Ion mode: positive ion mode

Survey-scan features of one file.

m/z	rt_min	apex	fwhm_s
611.467	15.11	5.9e2	11
975.571	15.11	5.0e2	10
799.467	15.11	4.1e2	8
583.435	15.12	1.8e3	7
794.521	15.12	3.5e2	7
745.491	15.13	7.0e2	7
780.529	15.13	2.8e2	6
727.482	15.13	2.2e2	8
785.483	15.14	1.9e3	6
759.437	15.15	2.3e2	5
829.512	15.18	5.4e2	8
845.498	15.18	3.0e2	8
471.249	15.18	2.2e2	12
824.553	15.18	2.1e2	11
669.292	15.21	7.0e2	7
973.557	15.21	5.0e2	8
589.243	15.22	2.1e3	8
599.430	15.25	4.3e2	7
609.450	15.25	3.6e2	10
591.254	15.25	3.3e2	10
761.485	15.25	3.2e2	7
581.420	15.26	1.0e3	6
799.446	15.26	4.5e2	8
778.514	15.26	4.0e2	7
657.271	15.26	2.5e2	6
797.524	15.26	2.0e2	8
593.264	15.26	8.6e3	6
783.468	15.26	1.8e3	7
641.271	15.26	2.9e2	8
625.272	15.26	2.8e2	5
802.477	15.26	2.7e2	13
594.279	15.27	4.7e3	8
592.267	15.27	1.6e3	9
817.455	15.27	2.1e2	8
796.526	15.28	3.7e2	7
785.483	15.36	9.4e2	7
583.436	15.36	7.8e2	8
745.482	15.38	2.4e2	7
827.498	15.41	3.5e2	8
581.422	15.45	2.9e2	6
783.474	15.47	8.1e2	6
271.273	15.47	3.3e2	8
773.518	15.52	4.4e2	33
768.559	15.52	3.0e2	28
589.484	15.52	2.0e2	30
783.569	15.55	2.1e2	24
617.422	15.57	4.2e2	7
599.414	15.57	2.4e2	8
600.420	15.58	2.6e2	7
633.415	15.58	2.0e2	7
815.511	15.60	2.1e2	14
827.498	15.61	3.6e2	6
782.571	15.61	3.5e2	31
615.498	15.62	4.2e2	12
794.580	15.63	3.9e2	13
799.537	15.64	6.3e2	12
668.286	15.67	2.6e2	6
669.293	15.68	9.2e2	6
803.494	15.68	2.2e2	7
147.932	15.73	3.1e2	73
637.271	15.73	2.2e2	4
293.246	15.75	3.3e2	6
585.453	15.76	2.9e2	3
787.497	15.77	3.2e2	6
585.448	15.77	2.4e2	6
845.487	15.81	3.4e2	6
829.511	15.82	1.0e3	5
824.557	15.82	8.5e2	5
149.932	15.82	3.0e2	72
529.391	15.82	1.9e2	5
716.567	15.86	2.1e2	10
827.502	15.87	3.3e2	6
785.486	15.87	2.8e2	13
639.284	15.89	2.0e2	9
284.293	15.92	5.2e2	7
813.517	15.93	1.2e3	6
773.524	15.93	4.6e2	6
829.494	15.93	3.8e2	5
637.272	15.93	3.3e2	5
782.552	15.93	2.2e2	3
808.562	15.93	2.2e2	6
787.471	15.93	2.0e2	5
611.469	15.94	1.4e3	5
756.549	15.94	2.6e2	12
617.423	15.95	3.3e2	5
181.121	15.96	2.6e2	5
600.422	15.96	2.4e2	6
599.414	15.97	2.0e2	5
623.287	15.97	1.4e3	6
591.501	15.98	2.0e2	12
937.593	15.99	3.7e2	12
932.639	15.99	2.5e2	11
310.307	16.00	1.0e3	6
622.280	16.00	4.2e2	10
811.503	16.03	8.2e2	5
609.452	16.03	5.6e2	5
806.546	16.04	2.3e2	5
336.326	16.15	2.7e2	6
101.070	16.19	5.1e2	58
367.336	16.22	2.1e2	7
